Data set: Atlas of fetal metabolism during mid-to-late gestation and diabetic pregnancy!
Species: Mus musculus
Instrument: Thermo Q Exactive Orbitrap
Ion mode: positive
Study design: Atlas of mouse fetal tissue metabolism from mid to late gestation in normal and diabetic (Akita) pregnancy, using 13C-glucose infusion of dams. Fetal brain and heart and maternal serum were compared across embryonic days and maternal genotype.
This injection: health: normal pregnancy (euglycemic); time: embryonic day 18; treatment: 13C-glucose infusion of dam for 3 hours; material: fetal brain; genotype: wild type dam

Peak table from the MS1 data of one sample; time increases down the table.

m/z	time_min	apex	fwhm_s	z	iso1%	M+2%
418.855	16.73	3.6e4	14	-	-	-
502.838	16.73	3.2e4	17	-	-	-
396.847	16.73	3.1e4	17	-	-	-
480.856	16.73	2.8e4	14	-	-	-
670.802	16.73	2.7e4	14	-	-	-
626.838	16.73	2.6e4	14	-	-	-
586.819	16.73	2.5e4	14	-	-	-
462.819	16.73	2.4e4	17	-	-	-
710.820	16.73	2.2e4	14	-	-	-
440.838	16.73	2.1e4	17	-	-	-
84.912	16.73	1.6e4	27	-	-	-
252.889	16.73	1.6e4	14	-	-	-
458.874	16.73	1.6e4	14	-	-	-
692.783	16.73	1.4e4	14	-	-	-
228.006	16.73	1.0e4	51	-	-	-
146.117	16.73	6.0e3	236	-	-	-
312.891	16.79	1.3e5	17	-	-	-
228.909	16.79	5.6e4	21	-	-	-
290.909	16.79	5.4e4	21	-	-	-
558.830	16.79	5.0e4	14	-	-	-
186.918	16.79	4.3e4	21	-	-	-
372.829	16.79	3.1e4	14	-	-	-
268.902	16.79	2.5e4	17	-	-	-
144.922	16.79	1.6e4	20	-	-	-
224.912	16.79	1.4e4	14	-	-	-
328.865	16.84	1.1e5	17	-	-	-
306.857	16.84	6.5e4	14	-	-	-
350.847	16.84	6.5e4	17	-	-	-
574.804	16.84	4.8e4	14	-	-	-
412.847	16.84	4.4e4	17	-	-	-
268.863	16.84	2.8e4	17	-	-	-
390.865	16.84	2.7e4	17	-	-	-
272.032	16.84	2.1e4	48	-	-	-
308.881	16.84	1.1e4	17	-	-	-
122.946	16.90	1.8e5	31	-	-	-
202.892	16.90	7.2e4	24	-	-	-
306.883	16.90	7.1e4	24	-	-	-
244.883	16.90	6.9e4	21	-	-	-
80.954	16.90	6.0e4	31	-	-	-
366.821	16.90	5.6e4	13	-	-	-
590.778	16.90	5.1e4	21	-	-	-
322.831	16.90	5.0e4	17	-	-	-
428.821	16.90	4.4e4	20	-	-	-
628.733	16.90	3.4e4	42	-	-	-
612.759	16.90	3.0e4	13	-	-	-
712.715	16.90	2.6e4	10	-	-	-
490.822	16.90	2.5e4	13	-	-	-
528.777	16.90	2.1e4	14	-	-	-
144.974	16.90	2.0e4	17	-	-	-
592.776	16.90	1.5e4	14	-	-	-
124.944	16.90	1.4e4	34	-	-	-
466.777	16.90	1.2e4	21	-	-	-
246.882	16.90	9.5e3	21	-	-	-
344.839	16.96	1.1e5	34	-	-	-
444.795	16.96	5.9e4	42	-	-	-
382.795	16.96	5.0e4	45	-	-	-
284.837	16.96	4.5e4	34	-	-	-
406.839	16.96	3.4e4	27	-	-	-
338.805	16.96	3.4e4	45	-	-	-
728.689	16.96	3.0e4	42	-	-	-
506.795	16.96	2.7e4	42	-	-	-
608.750	16.96	2.5e4	48	-	-	-
346.837	16.96	2.1e4	38	-	-	-
176.939	16.96	2.1e4	20	-	-	-
446.793	16.96	1.8e4	42	-	-	-
690.733	16.96	1.6e4	38	-	-	-
828.645	16.96	1.6e4	38	-	-	-
766.644	16.96	1.5e4	45	-	-	-
384.793	16.96	1.4e4	48	-	-	-
404.777	16.96	1.4e4	45	-	-	-
340.803	16.96	1.3e4	31	-	-	-
790.689	16.96	1.2e4	35	-	-	-
830.643	16.96	9.6e3	35	-	-	-
94.919	16.96	9.3e3	17	-	-	-
718.697	16.96	6.5e3	27	-	-	-
748.661	16.96	6.4e3	20	-	-	-
687.697	16.96	6.3e3	35	-	-	-
360.813	17.01	1.6e5	31	-	-	-
322.857	17.01	1.4e5	27	-	-	-
218.865	17.01	1.0e5	27	-	-	-
300.811	17.01	7.0e4	24	-	-	-
79.990	17.01	6.5e4	27	-	-	-
606.751	17.01	6.0e4	48	-	-	-
262.855	17.01	5.8e4	24	-	-	-
422.813	17.01	5.8e4	31	-	-	-
644.707	17.01	4.4e4	45	-	-	-
232.040	17.01	3.6e4	58	-	-	-
160.847	17.01	3.4e4	31	-	-	-
544.751	17.01	3.1e4	45	-	-	-
324.855	17.01	3.0e4	27	-	-	-
706.707	17.01	2.5e4	42	-	-	-
160.908	17.01	2.3e4	27	-	-	-
164.897	17.01	2.0e4	24	-	-	-
222.901	17.01	1.9e4	24	-	-	-
400.767	17.01	1.9e4	38	-	-	-
424.811	17.01	1.6e4	24	-	-	-
928.602	17.01	1.4e4	38	-	-	-
157.979	17.01	1.3e4	65	-	-	-
944.577	17.01	1.3e4	28	-	-	-
652.693	17.01	1.2e4	35	-	-	-
626.726	17.01	1.1e4	45	-	-	-
882.574	17.01	1.1e4	28	-	-	-
708.706	17.01	1.1e4	31	-	-	-
160.929	17.01	1.0e4	20	-	-	-
866.599	17.01	9.9e3	35	-	-	-
508.793	17.01	9.7e3	42	-	-	-
279.092	17.01	9.4e3	69	-	-	-
160.892	17.01	9.4e3	24	-	-	-
795.640	17.01	9.0e3	28	-	-	-
280.827	17.01	8.8e3	14	-	-	-
736.673	17.01	7.4e3	35	-	-	-
594.729	17.01	6.9e3	31	-	-	-
302.809	17.01	5.9e3	24	-	-	-
376.787	17.07	1.4e5	24	-	-	-
238.875	17.07	1.3e5	20	-	-	-
314.787	17.07	1.1e5	24	-	-	-
278.829	17.07	9.9e4	24	-	-	-
288.006	17.07	9.8e4	59	-	-	-
140.917	17.07	9.1e4	24	-	-	-
438.787	17.07	8.3e4	21	-	-	-
622.725	17.07	8.1e4	31	1	10	40
243.980	17.07	8.1e4	52	-	-	-
460.769	17.07	7.8e4	31	-	-	-
180.871	17.07	6.8e4	24	-	-	-
476.743	17.07	6.2e4	21	-	-	-
340.829	17.07	6.0e4	24	-	-	-
234.839	17.07	5.5e4	24	-	-	-
522.769	17.07	5.2e4	27	-	-	-
638.699	17.07	4.9e4	21	-	-	-
538.743	17.07	4.6e4	21	-	-	-
378.785	17.07	4.6e4	24	-	-	-
362.811	17.07	4.5e4	31	-	-	-
660.681	17.07	4.5e4	31	1	27	60
316.785	17.07	4.4e4	24	-	-	-
398.769	17.07	4.2e4	55	-	-	-
354.779	17.07	3.4e4	27	-	-	-
560.725	17.07	3.3e4	27	-	-	-
744.663	17.07	3.2e4	48	1	30	60
137.980	17.07	2.7e4	87	-	-	-
240.873	17.07	2.7e4	24	-	-	-
478.741	17.07	2.6e4	21	-	-	-
760.637	17.07	2.6e4	28	1	41	62
640.697	17.07	2.5e4	21	1	52	49
722.680	17.07	2.5e4	24	-	-	-
160.953	17.07	2.4e4	27	-	-	-
844.619	17.07	2.1e4	28	1	55	70
822.636	17.07	1.9e4	24	-	-	-
540.741	17.07	1.8e4	24	-	-	-
524.767	17.07	1.8e4	55	-	-	-
576.699	17.07	1.8e4	21	-	-	-
738.653	17.07	1.7e4	17	-	-	-
806.663	17.07	1.7e4	35	-	-	-
370.753	17.07	1.5e4	21	-	-	-
562.723	17.07	1.4e4	24	-	-	-
724.680	17.07	1.4e4	24	-	-	-
245.978	17.07	1.4e4	27	-	-	-
98.926	17.07	1.4e4	24	-	-	-
753.648	17.07	1.4e4	31	-	-	-
733.671	17.07	1.3e4	24	1	69	-
824.637	17.07	1.3e4	17	-	-	-
610.703	17.07	1.3e4	21	-	-	-
946.574	17.07	1.3e4	24	-	-	-
862.592	17.07	1.3e4	24	-	-	-
356.777	17.07	1.2e4	27	-	-	-
582.707	17.07	1.2e4	52	-	-	-
420.751	17.07	1.2e4	59	-	-	-
160.923	17.07	1.2e4	42	-	-	-
740.654	17.07	1.1e4	17	-	-	-
598.680	17.07	1.1e4	21	-	-	-
198.898	17.07	1.1e4	31	-	-	-
683.693	17.07	1.0e4	42	-	-	-
112.931	17.07	1.0e4	83	-	-	-
350.006	17.07	1.0e4	27	-	-	-
546.749	17.07	1.0e4	52	-	-	-
691.680	17.07	9.9e3	14	-	-	-
784.648	17.07	9.6e3	17	-	-	-
178.810	17.07	9.3e3	14	-	-	-
838.609	17.07	9.2e3	17	-	-	-
960.549	17.07	8.7e3	14	-	-	-
81.988	17.07	8.6e3	14	-	-	-
664.680	17.07	8.2e3	17	-	-	-
578.697	17.07	8.2e3	17	-	-	-
603.715	17.07	8.2e3	24	-	-	-
686.696	17.07	7.9e3	31	-	-	-
591.725	17.07	7.5e3	21	-	-	-
277.094	17.13	5.6e4	72	-	-	-
462.767	17.13	2.9e4	55	-	-	-
440.785	17.13	2.8e4	24	-	-	-
414.743	17.13	2.5e4	21	-	-	-
153.958	17.13	2.1e4	94	-	-	-
860.593	17.13	1.9e4	24	-	-	-
421.172	17.13	1.8e4	65	-	-	-
176.849	17.13	1.8e4	31	-	-	-
676.655	17.13	1.7e4	21	-	-	-
290.004	17.13	1.7e4	48	-	-	-
94.927	17.13	1.6e4	21	-	-	-
94.927	17.13	1.5e4	27	-	-	-
742.658	17.13	1.4e4	17	-	-	-
482.751	17.13	1.3e4	48	-	-	-
682.662	17.13	1.3e4	45	-	-	-
